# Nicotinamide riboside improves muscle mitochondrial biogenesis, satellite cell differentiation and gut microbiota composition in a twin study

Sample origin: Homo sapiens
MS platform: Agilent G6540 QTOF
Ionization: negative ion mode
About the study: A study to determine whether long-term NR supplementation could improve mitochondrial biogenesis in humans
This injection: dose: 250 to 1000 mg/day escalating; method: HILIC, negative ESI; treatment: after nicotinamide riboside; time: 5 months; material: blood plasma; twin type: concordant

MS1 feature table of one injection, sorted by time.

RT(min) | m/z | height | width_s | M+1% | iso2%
5.24 | 426.989 | 1.0e3 | 10 | - | -
5.24 | 619.001 | 8.8e2 | 28 | - | -
5.24 | 605.001 | 8.8e2 | 52 | - | -
5.24 | 677.008 | 8.4e2 | 11 | - | -
5.24 | 639.006 | 8.3e2 | 16 | - | -
5.24 | 424.986 | 8.1e2 | 11 | - | -
5.24 | 665.004 | 7.8e2 | 18 | - | -
5.25 | 262.993 | 1.1e3 | 6 | - | -
5.25 | 505.004 | 1.1e3 | 21 | - | -
5.25 | 316.040 | 1.0e3 | 2 | - | -
5.25 | 362.990 | 1.0e3 | 10 | - | -
5.25 | 522.999 | 9.9e2 | 26 | - | -
5.25 | 434.997 | 9.8e2 | 37 | - | -
5.25 | 652.999 | 9.6e2 | 14 | - | -
5.25 | 602.993 | 9.4e2 | 18 | - | -
5.25 | 322.994 | 8.6e2 | 10 | - | -
5.25 | 565.003 | 8.4e2 | 17 | - | -
5.25 | 286.990 | 8.0e2 | 6 | - | -
5.25 | 433.001 | 8.0e2 | 13 | - | -
5.26 | 438.995 | 1.0e3 | 31 | - | -
5.26 | 487.001 | 1.0e3 | 6 | - | -
5.26 | 406.994 | 1.0e3 | 23 | - | -
5.26 | 524.998 | 9.9e2 | 9 | - | -
5.26 | 168.990 | 9.5e2 | 22 | - | -
5.26 | 386.990 | 8.6e2 | 8 | - | -
5.26 | 611.007 | 7.9e2 | 20 | - | -
5.27 | 94.995 | 1.2e3 | 15 | - | -
5.27 | 394.987 | 1.1e3 | 10 | - | -
5.27 | 440.997 | 1.1e3 | 28 | - | -
5.27 | 634.997 | 1.0e3 | 22 | - | -
5.27 | 350.993 | 9.9e2 | 12 | - | -
5.27 | 448.999 | 9.8e2 | 23 | - | -
5.27 | 685.000 | 9.1e2 | 21 | - | -
5.27 | 456.989 | 8.6e2 | 9 | - | -
5.27 | 370.999 | 8.2e2 | 13 | - | -
5.27 | 622.998 | 8.1e2 | 12 | - | -
5.27 | 701.000 | 7.6e2 | 10 | - | -
5.27 | 517.002 | 7.6e2 | 9 | - | -
5.27 | 620.999 | 7.5e2 | 14 | - | -
5.28 | 420.997 | 1.0e3 | 16 | - | -
5.28 | 423.004 | 9.4e2 | 9 | - | -
5.28 | 582.998 | 9.0e2 | 34 | - | -
5.28 | 131.035 | 8.1e2 | 12 | - | -
5.28 | 506.995 | 7.9e2 | 21 | - | -
5.28 | 679.003 | 7.9e2 | 17 | - | -
5.29 | 430.994 | 9.6e2 | 12 | - | -
5.29 | 484.997 | 9.5e2 | 35 | - | -
5.29 | 426.995 | 9.3e2 | 32 | - | -
5.29 | 536.991 | 8.6e2 | 5 | - | -
5.29 | 384.993 | 8.2e2 | 13 | - | -
5.29 | 447.001 | 8.2e2 | 5 | - | -
5.29 | 498.997 | 7.7e2 | 10 | - | -
5.29 | 923.010 | 7.6e2 | 13 | - | -
5.30 | 118.993 | 1.2e3 | 20 | - | -
5.30 | 490.996 | 1.1e3 | 24 | - | -
5.30 | 274.995 | 1.1e3 | 15 | - | -
5.30 | 418.996 | 9.7e2 | 32 | - | -
5.30 | 336.992 | 9.6e2 | 24 | - | -
5.30 | 580.997 | 9.3e2 | 12 | - | -
5.30 | 456.995 | 9.2e2 | 10 | - | -
5.30 | 304.991 | 9.1e2 | 7 | - | -
5.30 | 404.993 | 8.0e2 | 6 | - | -
5.30 | 813.009 | 7.7e2 | 19 | - | -
5.32 | 105.019 | 1.1e3 | 14 | - | -
5.32 | 61.989 | 9.4e2 | 15 | - | -
5.32 | 415.000 | 9.0e2 | 10 | - | -
5.32 | 208.986 | 8.9e2 | 13 | - | -
5.32 | 729.000 | 8.3e2 | 19 | - | -
5.32 | 508.995 | 8.1e2 | 6 | - | -
5.33 | 502.991 | 1.1e3 | 4 | - | -
5.33 | 300.992 | 9.6e2 | 15 | - | -
5.33 | 594.983 | 9.6e2 | 8 | - | -
5.33 | 452.998 | 9.5e2 | 50 | - | -
5.33 | 366.993 | 7.8e2 | 10 | - | -
5.33 | 637.007 | 7.8e2 | 19 | - | -
5.33 | 784.996 | 7.8e2 | 17 | - | -
5.33 | 647.002 | 7.6e2 | 38 | - | -
5.33 | 558.994 | 7.5e2 | 23 | - | -
5.34 | 570.999 | 9.2e2 | 17 | - | -
5.34 | 444.979 | 9.0e2 | 9 | - | -
5.34 | 727.007 | 8.9e2 | 16 | - | -
5.34 | 367.000 | 8.7e2 | 13 | - | -
5.34 | 284.997 | 7.7e2 | 13 | - | -
5.35 | 368.993 | 1.0e3 | 22 | - | -
5.35 | 286.994 | 9.7e2 | 12 | - | -
5.35 | 149.046 | 9.4e2 | 14 | - | -
5.35 | 436.996 | 9.2e2 | 23 | - | -
5.35 | 318.999 | 9.0e2 | 10 | - | -
5.35 | 579.002 | 7.8e2 | 13 | - | -
5.36 | 71.014 | 1.2e3 | 13 | - | -
5.36 | 555.003 | 1.0e3 | 13 | - | -
5.36 | 280.988 | 9.7e2 | 6 | - | -
5.36 | 436.991 | 9.7e2 | 9 | - | -
5.36 | 480.992 | 9.3e2 | 15 | - | -
5.36 | 450.995 | 8.8e2 | 29 | - | -
5.36 | 417.001 | 8.7e2 | 4 | - | -
5.36 | 640.995 | 8.4e2 | 28 | - | -
5.36 | 343.046 | 8.1e2 | 16 | - | -
5.36 | 531.001 | 7.8e2 | 17 | - | -
5.36 | 662.996 | 7.8e2 | 17 | - | -
